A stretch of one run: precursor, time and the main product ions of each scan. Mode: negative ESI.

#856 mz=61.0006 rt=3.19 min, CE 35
60.9919=100

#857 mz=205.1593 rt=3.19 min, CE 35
56.9946=7,59.9841=1,72.9685=1,125.8986=1,166.0537=4,189.1284=1,205.1594=100

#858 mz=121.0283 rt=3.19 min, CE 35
65.9973=40,67.9573=7,93.0333=30,94.0285=13,94.9919=10,97.9681=8,121.0284=100

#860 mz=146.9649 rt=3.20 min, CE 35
61.9872=100

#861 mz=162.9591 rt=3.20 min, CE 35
56.9946=100,121.0508=18,122.9665=41,136.0507=4,140.9772=32,162.9592=11

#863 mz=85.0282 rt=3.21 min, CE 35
68.9551=19,80.0306=8,85.0283=100

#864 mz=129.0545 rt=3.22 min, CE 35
85.0645=81,103.1086=62,115.1427=67,121.8527=60,129.0546=100

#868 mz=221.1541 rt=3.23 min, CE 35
56.9946=2,71.0489=1,72.9686=1,79.0395=1,114.9366=1,118.0002=1,127.0749=1,154.9464=1,164.0832=1,205.1234=1,207.1387=1,219.1871=3,221.1544=100

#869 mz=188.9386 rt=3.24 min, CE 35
56.9946=100,59.9841=18,83.0491=9,105.0145=6,147.0669=4,188.9387=90

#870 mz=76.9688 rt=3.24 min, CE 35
59.9661=4,59.9841=6,76.9688=100

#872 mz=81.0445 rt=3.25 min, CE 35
64.0181=5,65.0133=20,81.0446=100

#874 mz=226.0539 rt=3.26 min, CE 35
51.9976=5,57.0334=96,61.9870=12,63.9612=9,79.9561=4,92.0494=12,93.0334=5,116.1496=4,138.9963=5,141.0007=35,156.0116=100,166.0528=6,226.0541=53

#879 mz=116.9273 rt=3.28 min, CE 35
67.0922=1,69.9650=1,71.0490=1,73.0283=2,73.0403=1,90.0085=4,99.9246=17,116.9274=100

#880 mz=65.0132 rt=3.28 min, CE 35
64.0055=1,64.9690=2,65.0133=100

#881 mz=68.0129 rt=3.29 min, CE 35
50.0024=35,65.9973=3,68.0130=100

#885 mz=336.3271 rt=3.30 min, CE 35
58.0286=5,88.0486=2,139.9143=2,254.9069=3,274.8812=4,318.8878=3,336.3275=100

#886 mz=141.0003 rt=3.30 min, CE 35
63.9612=100,74.9927=60,93.0335=30,141.0005=80

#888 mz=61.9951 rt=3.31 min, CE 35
60.9919=1,61.9872=100,61.9952=38

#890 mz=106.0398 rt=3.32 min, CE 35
51.9425=1,53.0655=1,59.9953=3,64.0181=10,65.0133=15,74.0219=1,104.0304=1,106.0399=100

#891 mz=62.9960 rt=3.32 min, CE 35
62.9962=100

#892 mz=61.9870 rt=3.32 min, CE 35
60.9919=1,61.9872=100,61.9952=38

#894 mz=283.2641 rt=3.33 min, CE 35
283.2643=100

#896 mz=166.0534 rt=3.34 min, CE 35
79.9562=48,80.9640=4,166.0536=100

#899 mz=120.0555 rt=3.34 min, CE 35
61.9872=3,65.0132=3,65.9973=4,74.9217=2,75.0496=2,79.0289=3,79.9560=4,83.9070=2,94.0638=2,96.9082=2,103.9192=2,120.0556=100

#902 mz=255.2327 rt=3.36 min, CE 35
219.1256=1,255.2329=100

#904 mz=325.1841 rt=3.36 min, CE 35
51.0603=1,89.9429=1,94.8549=1,127.0088=1,134.8403=1,158.0779=1,183.0115=16,184.0192=2,217.8216=8,280.2147=1,325.1845=100

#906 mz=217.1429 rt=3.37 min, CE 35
59.9243=86,87.0438=89,203.2459=100

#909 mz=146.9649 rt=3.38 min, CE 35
61.9871=100

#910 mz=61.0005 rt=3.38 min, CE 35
60.9919=100

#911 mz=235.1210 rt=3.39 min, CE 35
87.0552=2,177.0914=32,190.0998=2,207.1384=4,216.1026=1,217.0864=4,217.1107=5,218.0944=13,220.0976=5,220.1466=2,235.1212=100

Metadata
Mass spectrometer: Q Exactive
Study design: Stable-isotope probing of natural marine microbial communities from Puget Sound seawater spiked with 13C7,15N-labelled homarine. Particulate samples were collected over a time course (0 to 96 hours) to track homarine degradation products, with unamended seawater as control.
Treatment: 13C7,15N-labelled homarine
Method: HILIC negative mode DDA
Setting: Puget Sound seawater, 8 m depth, summer
Dose: 90 nM
Material: marine particulate matter on filter
Latitude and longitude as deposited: 48.15 N, 123.01 W
Time: 12 hours
Data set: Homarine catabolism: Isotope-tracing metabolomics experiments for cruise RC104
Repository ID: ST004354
